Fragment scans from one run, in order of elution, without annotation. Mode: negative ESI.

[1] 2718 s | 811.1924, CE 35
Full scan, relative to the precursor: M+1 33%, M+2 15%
ms2 <- data.frame(mz = c(767.1304, 793.2867),
  intensity = c(1000, 11))

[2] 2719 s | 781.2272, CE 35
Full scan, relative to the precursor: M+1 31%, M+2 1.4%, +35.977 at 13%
ms2 <- data.frame(mz = c(331.2531, 403.2761, 533.3271, 535.1833, 695.1874, 736.6282, 737.2564),
  intensity = c(28, 15, 21, 13, 11, 260, 1000))

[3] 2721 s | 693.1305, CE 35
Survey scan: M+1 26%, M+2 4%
ms2 <- data.frame(mz = c(269.0419, 649.1059, 675.2760),
  intensity = c(13, 1000, 18))

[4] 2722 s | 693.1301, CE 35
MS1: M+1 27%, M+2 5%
ms2 <- data.frame(mz = c(269.1259, 649.0938),
  intensity = c(15, 1000))

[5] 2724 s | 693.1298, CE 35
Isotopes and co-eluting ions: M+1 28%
ms2 <- data.frame(mz = c(269.1543, 649.1248),
  intensity = c(17, 1000))

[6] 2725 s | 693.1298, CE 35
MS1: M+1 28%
ms2 <- data.frame(mz = c(335.1841, 355.2152, 413.3232, 415.1934, 430.9220, 445.4275, 449.1094, 451.4882, 475.2780, 478.2977, 487.2399, 517.3723, 518.4033, 531.5081, 532.3870, 551.3344, 558.4208, 560.6213, 576.1021, 583.4318, 602.8007, 614.1701, 615.1973, 617.3310, 622.3662, 631.4783, 633.2410, 634.4153, 644.7523, 649.5374, 650.3671, 651.4373, 657.2957, 663.2330, 675.3948, 676.4509),
  intensity = c(60, 34, 77, 29, 30, 41, 42, 45, 26, 24, 32, 409, 124, 48, 30, 142, 30, 35, 31, 34, 53, 50, 44, 24, 35, 28, 105, 80, 31, 103, 105, 26, 42, 244, 1000, 191))

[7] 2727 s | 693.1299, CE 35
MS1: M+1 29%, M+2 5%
ms2 <- data.frame(mz = c(287.3529, 335.1289, 337.3614, 393.1309, 457.1430, 488.3353, 499.2163, 517.3495, 518.4584, 531.2117, 532.0936, 537.3347, 544.3044, 545.3841, 549.4349, 550.1848, 551.2859, 557.3890, 563.4826, 571.5945, 602.2676, 604.6478, 614.9073, 616.4074, 631.1222, 632.9160, 633.5168, 634.1964, 649.5483, 650.4228, 651.4756, 658.3781, 663.1571, 663.9536, 675.3447, 676.3125),
  intensity = c(24, 41, 46, 32, 84, 32, 55, 797, 121, 25, 43, 52, 28, 22, 109, 28, 42, 43, 81, 36, 61, 45, 35, 21, 150, 130, 93, 41, 68, 198, 27, 38, 25, 47, 1000, 295))

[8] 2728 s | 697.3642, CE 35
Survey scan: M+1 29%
ms2 <- data.frame(mz = c(337.1851, 341.2446, 359.3235, 503.3589, 519.4384, 520.7051, 521.3834, 535.4379, 539.3277, 561.3898, 563.9122, 575.3536, 577.1386, 579.4974, 591.3962, 603.3464, 605.1196, 606.8278, 617.5866, 619.1481, 621.1123, 635.2254, 636.7095, 637.3934, 646.6215, 647.2414, 649.3632, 653.1234, 661.3837, 664.2408, 665.2142, 667.4468, 678.2426, 679.4119),
  intensity = c(12, 12, 109, 20, 11, 28, 195, 16, 31, 18, 10, 14, 19, 10, 16, 19, 44, 12, 32, 32, 35, 14, 39, 198, 28, 133, 27, 189, 55, 15, 303, 251, 127, 1000))

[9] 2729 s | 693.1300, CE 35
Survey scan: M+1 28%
ms2 <- data.frame(mz = c(254.2588, 275.2924, 373.2448, 398.4429, 417.3630, 469.3339, 471.1494, 500.3981, 517.3593, 518.3525, 523.3801, 532.2275, 539.0198, 542.3117, 545.5612, 547.3494, 559.2515, 561.3357, 565.5551, 573.3790, 575.4923, 595.1170, 596.1501, 601.4771, 605.2165, 607.2851, 608.2672, 615.3011, 633.4351, 639.4614, 649.1793, 650.2913, 651.3591, 663.0670, 675.4189, 676.4455),
  intensity = c(58, 30, 37, 74, 43, 28, 29, 28, 830, 220, 52, 67, 125, 36, 32, 64, 123, 92, 125, 71, 82, 86, 94, 60, 89, 33, 46, 32, 120, 47, 242, 292, 66, 134, 1000, 310))

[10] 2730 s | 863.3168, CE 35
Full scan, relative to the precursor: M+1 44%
ms2 <- data.frame(mz = c(327.1921, 345.2368, 367.0765, 387.1768, 431.0170, 447.1817, 477.1434, 559.1174, 669.5947, 683.2883, 686.3513, 687.2759, 755.2541, 785.0454, 801.3923, 803.4257, 818.8232, 827.3148, 830.9954, 844.5806, 845.3902),
  intensity = c(102, 110, 11, 1000, 26, 16, 18, 17, 20, 13, 18, 38, 14, 10, 15, 11, 135, 10, 13, 94, 19))

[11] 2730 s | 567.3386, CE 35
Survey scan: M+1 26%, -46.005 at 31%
ms2 <- data.frame(mz = c(177.1632, 223.1534, 229.1123, 241.2321, 271.1384, 272.1704, 273.1332, 327.1727, 337.1310, 357.2706, 369.3325, 383.1745, 387.2346, 391.3144, 399.3906, 401.6586, 405.2618, 417.1436, 429.0832, 446.4268, 447.1278, 459.2935, 477.1433, 478.7459, 479.4908, 481.1497, 489.6609, 503.2886, 507.4026, 513.0075, 518.9525, 521.3436, 531.2073, 545.2808, 546.5733, 549.1629),
  intensity = c(20, 15, 149, 18, 324, 153, 300, 577, 43, 490, 26, 26, 307, 17, 40, 21, 24, 16, 233, 69, 1000, 158, 201, 14, 18, 14, 28, 15, 28, 14, 24, 16, 25, 17, 17, 241))

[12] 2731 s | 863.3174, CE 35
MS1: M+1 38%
ms2 <- data.frame(mz = c(327.2360, 345.2368, 385.2891, 387.1645, 401.3163, 430.6569, 477.1265, 686.2538, 687.3922, 701.9627, 763.6049, 775.1526, 777.0357, 791.5641, 801.5406, 818.4993, 819.3622, 844.5591, 845.4104),
  intensity = c(136, 123, 11, 1000, 11, 19, 17, 12, 19, 10, 10, 19, 13, 14, 16, 39, 60, 50, 27))

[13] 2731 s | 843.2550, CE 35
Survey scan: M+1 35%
ms2 <- data.frame(mz = c(309.2796, 367.0754, 386.9129, 410.9813, 417.1478, 494.3573, 503.4500, 505.1859, 564.2748, 639.4412, 649.3348, 663.4604, 665.2563, 666.3956, 667.4697, 680.4947, 681.3965, 707.4853, 725.2580, 753.3253, 757.2741, 763.5385, 765.1575, 780.3936, 781.5378, 783.3318, 790.7769, 798.7516, 799.3658, 807.3908, 810.2981, 811.2704, 813.4072, 824.3138, 825.3261, 825.9925),
  intensity = c(61, 141, 22, 102, 25, 18, 19, 71, 19, 38, 31, 52, 154, 73, 416, 32, 105, 32, 44, 46, 33, 21, 23, 20, 54, 53, 20, 70, 200, 76, 81, 191, 57, 327, 1000, 48))

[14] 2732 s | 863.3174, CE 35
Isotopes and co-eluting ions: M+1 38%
ms2 <- data.frame(mz = c(345.2405, 387.1351, 388.2956, 417.2471, 477.1934, 478.3736, 508.1879, 525.9790, 563.4990, 592.5953, 609.2270, 611.3298, 687.5667, 688.4188, 716.4863, 734.2819, 743.8315, 756.1907, 774.4609, 778.0239, 780.7073, 802.0925, 819.8004, 832.4222, 838.9926, 846.1014, 849.1884),
  intensity = c(36, 380, 75, 166, 157, 102, 91, 101, 52, 52, 70, 62, 62, 90, 80, 129, 45, 149, 25, 1000, 102, 46, 194, 53, 42, 319, 79))

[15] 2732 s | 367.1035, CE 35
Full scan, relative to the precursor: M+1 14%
ms2 <- data.frame(mz = c(116.9635, 119.0127, 163.0886),
  intensity = c(39, 1000, 747))

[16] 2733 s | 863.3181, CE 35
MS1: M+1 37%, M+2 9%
ms2 <- data.frame(mz = c(327.1108, 345.1454, 367.0098, 385.3140, 387.1245, 398.9296, 404.2812, 407.1919, 410.9335, 451.0599, 477.1620, 515.7325, 524.5021, 525.1129, 617.2180, 627.0024, 637.0746, 639.4155, 643.4736, 661.0521, 667.3264, 669.1535, 686.2676, 687.3519, 697.1675, 701.3459, 731.3095, 745.2820, 777.4189, 783.6494, 803.1803, 817.5851, 818.6553, 819.4096, 844.4326, 845.3212),
  intensity = c(42, 106, 16, 11, 1000, 28, 14, 13, 29, 39, 44, 29, 11, 14, 13, 22, 37, 14, 18, 36, 29, 38, 41, 27, 37, 52, 18, 48, 47, 12, 73, 22, 104, 24, 48, 115))

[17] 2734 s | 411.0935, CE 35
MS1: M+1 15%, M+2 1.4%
ms2 <- data.frame(mz = c(163.0827, 267.0143, 367.2455, 395.8895),
  intensity = c(60, 30, 1000, 19))

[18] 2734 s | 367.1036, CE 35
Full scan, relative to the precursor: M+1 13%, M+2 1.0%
ms2 <- data.frame(mz = c(116.9836, 118.9637, 163.0210, 202.9708),
  intensity = c(28, 1000, 705, 16))

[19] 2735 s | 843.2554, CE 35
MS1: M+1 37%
ms2 <- data.frame(mz = c(431.1801, 433.1584, 487.4343, 493.3901, 496.3460, 501.1556, 505.3394, 519.2441, 539.3840, 585.3041, 601.2501, 620.6858, 646.3417, 663.3796, 664.3920, 665.3514, 666.4622, 667.5137, 681.5637, 706.5975, 709.4362, 725.5424, 753.1570, 755.4567, 763.3021, 765.3475, 780.1794, 783.3674, 799.2632, 807.2891, 811.3573, 813.4017, 823.2582, 824.3101, 825.4380),
  intensity = c(15, 19, 48, 12, 14, 30, 81, 15, 19, 19, 11, 15, 30, 45, 12, 189, 52, 286, 33, 13, 16, 28, 43, 27, 30, 17, 31, 42, 18, 62, 40, 25, 18, 177, 1000))

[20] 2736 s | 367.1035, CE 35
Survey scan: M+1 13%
ms2 <- data.frame(mz = c(116.8734, 118.9869, 163.0486),
  intensity = c(33, 1000, 681))

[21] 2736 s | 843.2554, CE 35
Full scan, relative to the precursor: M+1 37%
ms2 <- data.frame(mz = c(314.3126, 343.3625, 368.0832, 409.4220, 480.0481, 486.2690, 487.6645, 489.2874, 501.7552, 505.3235, 506.4197, 585.5281, 601.4041, 609.0032, 650.4206, 663.6231, 665.4573, 667.3728, 668.4536, 681.5436, 682.7953, 707.5761, 725.4850, 754.2628, 757.6250, 760.5510, 763.8921, 764.5204, 782.3270, 784.4869, 800.4202, 808.2490, 814.6024, 823.8702, 825.3878, 826.3857),
  intensity = c(24, 20, 17, 20, 20, 38, 24, 21, 68, 286, 107, 22, 35, 48, 61, 33, 239, 712, 110, 26, 21, 20, 28, 18, 22, 45, 27, 53, 125, 22, 17, 29, 44, 33, 1000, 640))

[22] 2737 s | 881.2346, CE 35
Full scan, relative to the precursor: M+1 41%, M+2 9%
ms2 <- data.frame(mz = c(301.2724, 350.1196, 389.3962, 399.1767, 400.2603, 417.0793, 481.2467, 611.2740, 651.3736, 701.3893, 705.5912, 717.6554, 737.2839, 749.0361, 749.6954, 791.3227, 833.2165, 845.1170, 863.2393),
  intensity = c(37, 40, 45, 1000, 30, 271, 633, 83, 48, 107, 53, 80, 35, 421, 29, 65, 32, 30, 313))

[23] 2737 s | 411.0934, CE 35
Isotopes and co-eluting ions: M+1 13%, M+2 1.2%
ms2 <- data.frame(mz = c(367.0960, 393.2982),
  intensity = c(1000, 11))

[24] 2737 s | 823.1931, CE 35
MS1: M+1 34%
ms2 <- data.frame(mz = c(484.3825, 489.0961, 501.1744, 647.6702, 661.2188, 761.2128, 763.1740, 778.9059, 779.6033, 781.4079, 787.3217, 804.4130, 805.3416),
  intensity = c(449, 312, 248, 800, 1000, 152, 199, 376, 420, 170, 231, 634, 478))

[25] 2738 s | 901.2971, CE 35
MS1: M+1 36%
ms2 <- data.frame(mz = c(359.2269, 457.0822, 466.3810, 467.2468, 500.9699, 502.3138, 521.4142, 529.5626, 570.9934, 665.1191, 683.2265, 705.3137, 721.3620, 725.1796, 739.0074, 781.5180, 795.4951, 797.4568, 821.5002, 840.3523, 841.3482, 857.2570, 859.3287, 864.9266, 883.3085, 883.9467),
  intensity = c(164, 154, 143, 259, 289, 248, 525, 253, 270, 237, 618, 463, 112, 259, 580, 112, 113, 121, 262, 456, 1000, 276, 124, 464, 817, 325))

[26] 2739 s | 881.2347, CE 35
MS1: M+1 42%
ms2 <- data.frame(mz = c(267.2883, 417.1376, 463.2725, 480.3584, 481.2913, 549.2238, 685.1938, 696.8984, 719.3619, 749.1059, 791.3945, 793.1927, 795.0874),
  intensity = c(104, 355, 76, 168, 1000, 113, 337, 112, 252, 381, 111, 139, 207))

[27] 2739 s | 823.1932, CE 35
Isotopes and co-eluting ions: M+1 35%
ms2 <- data.frame(mz = c(410.8854, 628.4798, 647.7477, 648.6353, 703.2342, 747.6282, 804.5867),
  intensity = c(791, 806, 680, 321, 619, 1000, 689))

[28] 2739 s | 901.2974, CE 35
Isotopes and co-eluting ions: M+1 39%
ms2 <- data.frame(mz = c(503.2263, 505.2834, 521.4373, 647.2608, 665.8000, 681.3339, 683.5764, 684.9064, 781.4174, 785.1977, 812.2642, 813.1498, 841.4758, 857.4144, 859.6456, 882.6523, 883.3841),
  intensity = c(115, 99, 365, 99, 107, 73, 1000, 533, 177, 82, 219, 90, 243, 591, 438, 448, 924))

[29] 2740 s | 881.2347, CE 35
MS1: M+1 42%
ms2 <- data.frame(mz = c(250.2634, 399.6912, 417.3471, 418.0122, 481.1335, 482.1506, 500.3337, 717.1594, 750.2476, 751.4852, 752.1158, 804.4852, 838.3432, 862.0074),
  intensity = c(176, 420, 615, 217, 1000, 235, 457, 321, 692, 775, 334, 201, 430, 172))

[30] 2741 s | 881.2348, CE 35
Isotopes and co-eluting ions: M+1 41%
ms2 <- data.frame(mz = c(349.3953, 399.1316, 417.2799, 469.4319, 481.1843, 677.5850, 719.3943, 749.8646),
  intensity = c(114, 360, 114, 151, 1000, 126, 408, 125))

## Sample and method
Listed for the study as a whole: Petroselinum crispum, blank sample
Instrument: LTQ-FT (Thermo Fisher Scientific)
Sample: cultivar: Paramount; treatment: greenhouse grown, 15N labeled; organism: Petroselinum crispum
Project: LC-MS analysis of parsley
